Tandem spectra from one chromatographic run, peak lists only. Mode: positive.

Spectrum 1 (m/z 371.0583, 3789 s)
328.990 <100> / 355.080 <29> / 353.081 <22> / 195.014 <22> / 295.067 <12> / 310.972 <8> / 259.201 <8>

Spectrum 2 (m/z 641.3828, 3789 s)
283.266 <100> / 284.270 <21> / 255.234 <15> / 311.298 <13>

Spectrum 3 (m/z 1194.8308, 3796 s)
841.245 <100> / 785.377 <85> / 729.283 <67> / 731.454 <61> / 897.359 <47> / 675.390 <41> / 563.246 <24> / 619.321 <23> / 784.701 <23> / 899.579 <13> / 787.526 <13> / 953.569 <12> / 843.626 <10> / 728.501 <10>

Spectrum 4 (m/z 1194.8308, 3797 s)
785.279 <100> / 729.302 <73> / 841.461 <73> / 731.493 <55> / 897.363 <47> / 675.432 <43> / 619.380 <27> / 840.766 <25> / 563.284 <22> / 899.675 <12> / 953.516 <12> / 843.737 <10> / 787.583 <9> / 786.261 <6>

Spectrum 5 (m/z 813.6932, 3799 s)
184.032 <100> / 795.717 <27> / 628.608 <12>

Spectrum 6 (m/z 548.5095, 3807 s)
475.431 <100> / 530.521 <61> / 282.271 <48> / 284.296 <30> / 531.467 <28> / 281.273 <7> / 419.403 <5> / 264.277 <4> / 512.831 <4> / 265.253 <4>

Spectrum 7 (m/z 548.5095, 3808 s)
475.384 <100> / 530.613 <54> / 531.498 <31> / 284.313 <30> / 493.274 <8> / 419.474 <7> / 281.305 <7> / 503.360 <6>

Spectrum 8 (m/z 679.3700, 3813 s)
661.593 <100> / 323.356 <99> / 662.490 <78> / 660.744 <37> / 322.016 <32> / 623.458 <24> / 184.101 <14> / 607.721 <13> / 485.531 <12> / 311.285 <10> / 591.695 <10> / 651.842 <10> / 479.483 <9> / 559.870 <9>

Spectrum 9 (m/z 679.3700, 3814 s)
661.564 <100> / 662.531 <83> / 321.984 <39> / 623.447 <36> / 660.730 <17> / 184.095 <16> / 581.481 <8> / 538.655 <8> / 659.981 <8> / 549.521 <7> / 309.234 <6> / 437.534 <6> / 567.292 <6> / 617.210 <6>

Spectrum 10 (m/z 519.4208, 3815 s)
501.521 <100> / 281.148 <26> / 502.513 <18> / 483.581 <11> / 249.167 <8> / 462.558 <7> / 503.345 <7> / 463.510 <6> / 459.408 <6> / 311.320 <5> / 510.692 <5> / 461.535 <4> / 237.167 <4>

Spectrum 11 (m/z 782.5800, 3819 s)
184.001 <100> / 723.597 <16> / 641.628 <12> / 724.590 <11> / 599.588 <4>

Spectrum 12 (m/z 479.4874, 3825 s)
425.482 <100> / 405.438 <16> / 407.432 <10> / 387.443 <5> / 389.441 <5> / 461.456 <4>

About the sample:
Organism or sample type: Mus musculus
Acquired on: LTQ Orbitrap Velos
Preparation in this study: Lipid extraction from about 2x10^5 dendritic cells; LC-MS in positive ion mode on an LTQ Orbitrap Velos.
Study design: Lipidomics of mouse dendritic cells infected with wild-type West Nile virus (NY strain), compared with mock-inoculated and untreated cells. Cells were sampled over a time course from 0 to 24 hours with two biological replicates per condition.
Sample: time: 8 h; method: lipidomics, positive mode, LTQ Orbitrap Velos; treatment: mock inoculum; material: dendritic cells
Title: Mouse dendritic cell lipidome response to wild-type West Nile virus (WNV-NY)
